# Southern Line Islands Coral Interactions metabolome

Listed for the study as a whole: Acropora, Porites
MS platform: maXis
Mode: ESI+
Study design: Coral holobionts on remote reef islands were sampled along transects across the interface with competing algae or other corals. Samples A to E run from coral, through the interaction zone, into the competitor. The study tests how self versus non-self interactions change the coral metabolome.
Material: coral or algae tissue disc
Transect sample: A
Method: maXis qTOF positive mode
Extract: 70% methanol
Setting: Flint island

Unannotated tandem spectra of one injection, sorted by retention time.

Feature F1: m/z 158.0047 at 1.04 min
m/e       I(rel)
88.954    24
106.962   100
116.979   29
124.951   43
124.969   49
128.067   42
133.975   32
134.947   8
152.944   45

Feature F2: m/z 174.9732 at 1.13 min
m/e       I(rel)
108.081   31
115.052   61
115.965   51
116.930   47
116.973   41
118.923   44
119.083   27
120.943   48
122.946   15
138.956   100
139.959   45
140.957   36
142.985   40
146.064   35
148.955   51
154.989   52
156.888   32
156.962   44
157.962   53
166.956   81

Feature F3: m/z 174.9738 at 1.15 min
m/e       I(rel)
83.932    26
94.898    29
110.945   28
115.931   25
116.932   26
116.973   34
120.957   26
121.948   36
122.899   18
122.948   22
124.971   23
124.993   30
138.952   74
139.954   23
156.960   100
157.967   24
158.969   22
174.970   99

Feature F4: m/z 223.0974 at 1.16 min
m/e       I(rel)
99.968    33
100.058   38
101.950   44
114.082   25
116.930   100
119.085   26
120.952   44
134.942   45
138.960   36
140.957   27
156.970   37
164.975   32
166.978   36
169.886   25
174.980   43
175.980   49
178.909   24
179.061   34
190.996   38
212.917   27

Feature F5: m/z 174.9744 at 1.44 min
m/e       I(rel)
45.949    15
94.896    19
97.956    12
106.988   22
109.062   21
115.970   24
116.971   10
118.923   19
118.955   14
119.083   22
120.936   35
121.086   6
122.133   3
122.949   31
123.952   21
128.011   16
134.937   18
136.968   15
138.954   35
140.952   17
156.960   100
157.045   4
157.962   33
158.968   15
159.034   5
174.975   87

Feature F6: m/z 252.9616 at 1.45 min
m/e       I(rel)
89.959    19
104.904   18
131.090   21
151.008   28
158.931   17
159.165   25
163.086   21
163.117   22
173.937   18
174.988   16
180.032   15
188.978   19
193.816   17
194.960   20
195.895   26
198.104   22
198.929   26
199.930   15
216.925   31
216.957   20
217.936   16
234.876   13
234.950   100
235.937   25
235.956   27
236.970   16
237.951   20
252.959   19

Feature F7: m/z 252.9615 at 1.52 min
m/e       I(rel)
115.965   20
116.932   17
137.061   34
140.914   22
148.893   19
149.057   28
156.968   24
167.911   23
168.902   31
174.986   17
178.915   24
180.920   21
183.909   28
184.961   20
191.939   30
193.897   21
198.930   56
200.926   35
203.929   20
205.914   28
208.931   23
216.935   100
217.942   22
218.951   26
234.946   29
235.948   39
236.948   23
252.959   46

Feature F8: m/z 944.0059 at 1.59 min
m/e       I(rel)
291.156   26
329.231   24
365.123   21
670.893   21
752.589   12
755.600   52
813.762   35
895.636   18
941.206   17
944.003   100

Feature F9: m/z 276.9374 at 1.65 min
m/e       I(rel)
96.997    44
115.967   29
131.097   41
132.965   35
134.945   33
138.962   29
143.084   34
144.003   34
154.954   31
164.898   41
186.040   31
190.953   45
193.891   41
197.891   46
200.950   66
210.912   40
214.940   34
216.912   53
227.900   41
234.951   100
240.933   33
242.920   51
248.942   34
248.995   32
251.104   64
251.912   54
255.879   32
273.925   47

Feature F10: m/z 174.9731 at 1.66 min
m/e       I(rel)
67.952    27
106.962   44
117.054   39
120.947   92
122.945   41
130.062   36
136.924   23
138.949   65
140.955   41
154.979   32
156.962   100
158.969   33
168.891   13
168.969   33
174.974   64

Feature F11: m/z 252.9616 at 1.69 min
m/e       I(rel)
115.039   40
116.936   37
118.920   28
140.954   26
142.932   34
144.909   33
160.910   24
168.920   26
168.980   30
183.907   25
186.921   23
198.927   100
199.910   30
199.930   26
201.043   31
207.105   38
215.118   31
215.925   13
216.941   75
217.243   11
218.936   26
219.924   28
229.821   26
234.947   91
234.986   25
236.936   24

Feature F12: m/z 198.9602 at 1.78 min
m/e       I(rel)
94.977    36
96.937    29
96.950    37
103.038   41
116.928   68
120.951   67
120.976   25
122.945   39
125.000   23
125.093   42
126.032   30
130.016   31
131.973   39
138.949   100
140.951   41
144.976   35
147.013   26
152.949   71
154.031   42
154.909   32
156.961   97
157.966   32
174.971   88
175.977   35
178.923   33
179.008   38
191.944   33
192.980   32

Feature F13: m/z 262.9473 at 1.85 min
m/e       I(rel)
107.084   37
134.938   33
137.096   34
142.015   18
143.993   21
147.059   34
151.069   34
155.996   40
157.966   32
161.043   31
178.893   21
198.959   32
200.022   21
200.997   25
206.160   20
206.927   33
208.907   39
212.008   14
213.925   48
216.936   34
226.921   35
227.929   34
230.926   32
242.951   31
244.935   100
244.959   45
252.945   29

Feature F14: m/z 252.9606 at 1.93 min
m/e       I(rel)
96.927    17
114.941   23
123.014   17
139.966   20
150.961   14
152.959   23
158.922   20
160.912   12
165.899   25
166.962   10
180.918   19
183.909   19
184.871   21
194.943   27
195.910   23
196.935   19
198.928   100
199.928   37
200.910   28
202.947   23
216.942   34
218.889   12
218.927   23
234.948   82
235.954   17
236.954   21
250.902   23

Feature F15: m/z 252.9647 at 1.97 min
m/e       I(rel)
61.040    20
104.899   22
115.957   25
121.000   10
134.938   30
135.963   31
150.160   16
152.949   22
156.990   33
158.901   21
167.918   21
179.106   19
191.939   30
198.927   28
199.912   22
200.926   26
216.939   100
217.918   19
218.886   26
218.936   24
227.023   25
231.947   16
234.817   11
234.946   85
235.940   29
236.941   99
249.859   19

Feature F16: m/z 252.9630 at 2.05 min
m/e       I(rel)
93.080    45
102.966   37
108.042   18
120.952   32
127.962   41
130.001   34
136.924   38
165.899   31
167.920   42
172.922   36
173.066   17
178.912   38
183.901   34
185.923   43
185.988   24
194.912   22
197.911   26
198.925   30
199.930   43
212.917   39
215.831   19
216.936   80
234.949   100
235.945   36
235.966   42
236.866   22
236.887   32
236.952   39

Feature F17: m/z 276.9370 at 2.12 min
m/e       I(rel)
134.938   100
136.919   37
170.957   22
182.976   15
193.952   39
198.950   30
201.082   30
212.194   12
212.911   27
214.922   32
216.940   96
216.982   49
217.918   29
219.204   38
220.884   34
234.973   41
238.913   43
245.926   34
247.088   35
248.938   43
263.058   44
266.946   28

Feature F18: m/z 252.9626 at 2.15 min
m/e       I(rel)
120.956   17
133.064   19
134.939   15
135.030   4
138.957   16
156.980   20
168.054   20
168.966   22
173.037   8
173.931   22
176.905   19
179.845   18
180.920   16
184.966   16
198.926   21
199.010   22
199.922   20
199.946   19
200.927   18
208.925   16
216.940   44
218.936   21
228.908   21
234.950   100
235.953   15
236.943   20

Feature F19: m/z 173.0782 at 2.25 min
m/e       I(rel)
116.937   16
118.922   24
120.921   22
120.954   23
124.967   25
130.062   18
132.010   19
134.935   19
135.949   15
138.949   100
139.926   6
139.949   14
156.957   36
157.992   15

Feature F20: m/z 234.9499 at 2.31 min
m/e       I(rel)
68.952    20
104.959   30
113.961   19
120.941   12
120.956   20
135.998   25
138.960   22
145.055   26
154.984   21
156.978   29
156.998   23
192.939   17
198.921   39
198.951   25
200.930   20
216.939   100
234.952   33

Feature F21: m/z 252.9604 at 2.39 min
m/e       I(rel)
106.077   26
115.957   28
120.948   28
123.076   33
131.999   29
137.094   26
138.962   35
156.990   23
169.019   26
174.978   33
176.940   21
181.912   29
183.910   27
184.965   28
195.920   24
198.929   100
200.924   31
206.044   30
206.910   35
213.906   27
216.929   22
217.933   26
218.948   26
230.930   29
234.949   96
235.954   31
236.945   37
239.936   39

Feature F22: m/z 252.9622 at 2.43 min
m/e       I(rel)
102.970   24
129.063   7
136.921   21
138.967   13
144.902   14
149.902   16
166.952   17
167.911   16
173.929   21
176.926   27
191.914   29
192.872   18
196.935   15
198.929   100
199.923   17
200.938   22
201.927   29
210.917   16
213.097   9
216.936   34
217.926   24
218.854   16
218.924   11
219.013   27
234.952   42
235.950   19
236.940   16
237.902   7

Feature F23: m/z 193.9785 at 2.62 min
m/e       I(rel)
107.965   45
117.924   28
124.918   43
132.963   63
134.937   100
135.924   30
140.952   35
146.975   50
152.952   60
154.939   26
156.958   56
157.092   10
174.973   30
176.977   34

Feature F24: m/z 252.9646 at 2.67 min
m/e       I(rel)
93.070    24
107.071   26
110.089   22
111.077   19
138.960   17
146.958   19
154.939   22
166.926   30
173.079   23
180.914   22
180.933   29
184.974   19
197.094   24
198.930   100
199.932   18
200.927   26
200.947   21
202.901   26
210.926   30
216.930   48
216.940   21
217.930   23
218.892   31
218.935   31
230.921   21
234.951   42
235.946   42
236.942   44

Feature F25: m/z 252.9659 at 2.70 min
m/e       I(rel)
84.041    14
89.049    17
101.950   17
123.078   21
127.163   19
129.072   21
134.939   38
154.932   27
168.102   6
174.985   14
180.914   19
181.914   18
182.979   15
183.906   40
196.924   19
198.929   100
199.929   15
200.930   32
201.924   23
207.042   11
216.940   43
217.930   18
234.948   42
235.935   14
236.933   15
252.966   19

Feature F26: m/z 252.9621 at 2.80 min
m/e       I(rel)
124.111   22
146.958   17
146.982   32
150.961   19
180.917   25
183.909   24
183.979   28
184.917   31
188.970   31
193.913   16
198.914   100
198.933   69
199.910   21
200.927   50
205.923   30
208.922   15
209.100   25
214.920   21
216.934   22
217.947   6
218.898   29
224.917   28
230.845   26
234.954   55
235.944   19
236.945   21
237.114   9
244.013   10

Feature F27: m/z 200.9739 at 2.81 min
m/e       I(rel)
45.974    43
91.052    36
96.939    29
98.958    29
103.955   35
106.991   39
110.031   46
112.946   47
116.932   44
120.941   34
120.954   44
122.948   29
122.965   28
134.941   45
138.961   89
140.949   44
142.966   39
149.943   30
152.949   39
154.979   35
155.966   37
156.960   46
158.959   28
169.967   37
174.982   100
175.972   29
176.975   40
177.984   30

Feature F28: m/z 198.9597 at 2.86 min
m/e       I(rel)
96.935    49
105.966   22
106.993   20
110.039   19
114.951   24
116.930   39
120.954   28
122.943   17
130.957   27
134.939   24
137.960   25
138.952   100
152.973   20
154.962   23
156.963   75
157.956   29
158.963   22
159.097   19
164.965   26
168.925   24
168.969   24
170.965   24
174.973   23
175.007   19
176.979   19
179.981   28
182.982   23
196.940   20

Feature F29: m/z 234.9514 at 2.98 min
m/e       I(rel)
106.963   55
110.139   37
116.927   39
118.877   36
121.961   38
140.917   33
146.965   43
150.961   67
152.956   45
154.937   64
156.975   81
158.961   51
160.920   50
168.977   47
170.068   43
183.912   36
194.893   52
198.931   40
198.935   35
198.954   49
208.928   62
210.903   37
211.925   48
212.950   46
213.955   41
216.938   100
218.921   41
234.949   39

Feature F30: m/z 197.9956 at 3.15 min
m/e       I(rel)
96.937    38
106.991   28
116.977   31
118.929   30
120.951   28
122.950   20
138.951   100
139.945   30
140.957   31
146.972   27
156.965   56
157.972   23
158.971   23
166.952   26
172.995   20
174.968   91
175.974   24
176.966   28
178.931   38
178.963   9

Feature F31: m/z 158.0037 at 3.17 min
m/e       I(rel)
71.898    15
97.956    100
106.958   49
115.967   14
116.932   39
116.966   52
118.987   57
124.971   11
129.065   47
133.979   73
134.940   84
134.981   42
142.982   57
152.949   22

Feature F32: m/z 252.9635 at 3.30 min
m/e       I(rel)
131.911   4
132.961   32
134.939   35
144.050   37
164.096   29
165.899   31
166.957   53
167.083   35
174.980   27
181.955   40
183.912   22
188.896   38
195.922   32
198.922   53
200.918   24
206.904   24
216.934   29
218.886   42
218.915   25
218.948   36
230.047   24
234.948   100
235.937   27
236.948   21
248.944   19
250.930   28

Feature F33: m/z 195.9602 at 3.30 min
m/e       I(rel)
109.946   38
116.975   38
117.054   26
120.953   74
128.020   18
138.960   49
141.965   41
156.962   58
168.920   28
174.970   100
176.979   37
179.058   34

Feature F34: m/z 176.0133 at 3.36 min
m/e       I(rel)
89.948    36
120.939   30
132.977   33
135.104   39
138.951   86
139.948   40
140.943   33
140.958   47
143.983   37
148.014   41
156.963   100
158.959   60
159.052   9

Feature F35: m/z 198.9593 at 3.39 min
m/e       I(rel)
96.935    24
106.987   8
120.938   21
122.946   27
122.968   31
124.953   24
126.950   23
136.917   27
138.947   28
138.953   11
138.963   60
144.909   33
150.952   19
152.954   23
153.072   20
156.960   88
157.964   27
158.954   25
158.976   20
160.973   23
168.964   22
174.971   100
178.931   24
180.936   22
191.138   5
191.209   17

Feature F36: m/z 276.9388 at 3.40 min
m/e       I(rel)
101.948   33
112.048   32
115.967   100
154.915   22
160.988   29
192.881   39
193.055   33
198.918   47
207.942   47
212.914   32
214.908   33
225.099   40
226.900   62
230.930   51
234.948   41
235.938   36
240.958   47
242.917   51
250.889   42
261.105   37

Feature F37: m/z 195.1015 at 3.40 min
m/e       I(rel)
98.956    30
111.937   44
113.942   38
134.942   33
136.935   33
138.946   28
140.966   28
146.978   33
156.888   37
156.959   100
166.960   33
174.901   38
174.975   42
176.977   34
184.899   43

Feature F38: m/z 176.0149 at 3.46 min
m/e       I(rel)
59.905    34
95.989    14
97.958    55
98.954    41
111.121   30
115.967   47
116.930   48
120.940   41
135.977   39
136.154   38
137.822   12
137.969   42
138.952   100
139.947   49
140.953   73
143.020   30
154.992   56
156.963   69
158.965   67
158.994   32
159.031   26
167.928   25
168.969   31

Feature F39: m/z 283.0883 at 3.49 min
m/e       I(rel)
51.965    37
121.097   9
136.061   100
137.058   38
167.104   27
172.907   32
176.916   45
184.969   29
193.891   48
196.048   17
203.903   41
206.922   7
210.216   30
221.942   43
223.150   40
224.771   11
225.105   35
226.927   40
231.944   32
234.955   20
236.906   32
242.958   39
246.926   32
252.971   32
254.922   28
264.885   32
266.277   32
267.930   33

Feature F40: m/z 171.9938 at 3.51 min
m/e       I(rel)
90.902    100
92.898    60
116.933   83
120.952   56
134.937   25
138.950   35
152.946   47
156.966   57
163.007   47

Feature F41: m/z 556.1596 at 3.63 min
m/e       I(rel)
135.055   14
135.866   31
136.061   100
137.062   28
209.074   17
226.100   5
234.095   17
272.172   11
306.125   20
320.934   18
332.069   12
359.924   13
398.855   10
407.227   10
414.388   21
442.976   9
458.770   12
458.902   11
464.780   6
480.954   15
481.102   6
496.815   15
507.811   16
509.387   8

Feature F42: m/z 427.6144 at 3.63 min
m/e       I(rel)
78.974    25
110.035   21
112.053   21
136.062   100
152.054   42
154.942   18
161.051   19
165.215   17
204.996   18
216.084   49
217.082   16
235.098   25
248.148   8
251.928   17
290.057   21
291.065   18
303.932   24
312.032   11
320.089   16
323.220   21
332.072   13
350.851   16
355.966   26
366.273   18
372.343   24
378.994   22
412.098   8
416.209   31

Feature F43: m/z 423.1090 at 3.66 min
m/e       I(rel)
112.051   51
113.900   20
127.051   25
136.062   100
152.062   37
164.921   33
174.036   20
192.071   31
216.089   28
217.087   20
217.146   21
234.936   30
240.914   23
269.123   31
272.119   21
288.858   28
291.884   22
307.865   31
322.941   20
331.851   20
357.233   21
358.204   21
360.196   23
364.397   31
364.808   20
364.838   20
392.816   26
405.269   23

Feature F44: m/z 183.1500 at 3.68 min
m/e       I(rel)
88.954    65
97.964    19
99.970    34
106.960   54
108.960   34
113.961   43
114.956   47
115.965   51
116.930   48
117.943   55
124.970   53
126.964   64
130.939   31
133.977   52
134.122   18
137.971   40
148.958   29
152.956   56
156.972   100
158.959   11
170.957   32

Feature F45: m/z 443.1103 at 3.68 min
m/e       I(rel)
126.035   18
136.063   72
137.068   22
149.040   23
152.054   100
157.055   28
161.051   21
162.058   23
216.081   26
225.084   22
226.118   16
310.859   20
329.343   27
331.996   22
334.740   20
340.856   19
343.397   22
347.069   22
367.832   20
378.390   24
391.830   28
398.247   21
418.856   16
425.063   25
425.227   23
427.027   24
428.113   17
434.094   20

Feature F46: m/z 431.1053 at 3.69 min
m/e       I(rel)
112.049   64
129.053   29
134.030   29
135.030   29
136.057   75
147.042   26
151.956   26
152.056   100
153.040   27
216.091   33
239.181   31
247.067   27
296.990   28
300.251   28
300.858   29
302.144   29
327.995   36
328.119   29
332.083   29
335.654   50
369.082   33
378.417   38
393.815   36
394.842   28
394.882   36
396.854   39
407.058   28
410.071   28

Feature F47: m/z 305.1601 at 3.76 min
m/e       I(rel)
63.088    88
120.076   85
129.101   73
134.044   56
144.931   73
145.101   67
157.097   83
157.972   62
170.819   69
176.905   90
185.156   92
188.092   73
190.953   56
211.062   63
226.121   88
231.923   96
232.005   60
238.882   44
241.047   77
241.127   90
248.926   88
254.954   100
257.132   56
262.938   73
270.922   23
293.784   85
296.863   79
301.162   60

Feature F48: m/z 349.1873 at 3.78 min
m/e       I(rel)
79.066    53
101.946   88
108.946   41
133.066   100
133.135   27
135.115   90
136.073   98
139.007   63
155.085   71
177.141   78
185.121   12
188.092   71
190.052   78
199.064   47
218.933   55
246.898   14
248.082   51
256.887   63
262.952   63
274.014   53
280.897   80
296.863   49
312.008   96
323.260   86
324.790   55
333.281   57
342.247   59
342.851   55

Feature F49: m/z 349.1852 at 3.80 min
m/e       I(rel)
124.962   63
150.939   48
155.989   53
159.001   68
160.115   66
161.107   58
199.106   68
205.124   45
207.016   60
222.882   64
224.094   63
228.941   60
241.894   100
252.917   61
255.087   47
261.195   52
268.904   58
275.865   68
280.900   64
284.867   68
284.907   15
299.889   64
304.845   27
306.167   44
308.904   48
317.165   44
321.066   64
337.078   53

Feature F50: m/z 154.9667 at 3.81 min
m/e       I(rel)
59.082    56
80.114    8
97.954    76
106.962   80
110.066   47
111.964   66
112.984   66
115.969   80
115.999   15
116.930   47
116.970   83
124.971   75
133.980   100
134.939   69
142.979   71
148.948   68
151.054   56
152.949   53
153.135   75

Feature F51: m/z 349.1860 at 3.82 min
m/e       I(rel)
131.088   11
139.084   13
157.092   10
180.032   12
183.106   13
189.186   15
205.127   10
215.113   12
217.959   12
220.872   11
221.995   12
246.845   13
254.233   10
258.184   13
258.977   13
259.920   10
270.110   12
270.876   11
282.872   10
283.890   12
290.159   12
291.925   10
304.873   10
304.908   15
313.899   10
316.882   10
330.873   12
349.183   100
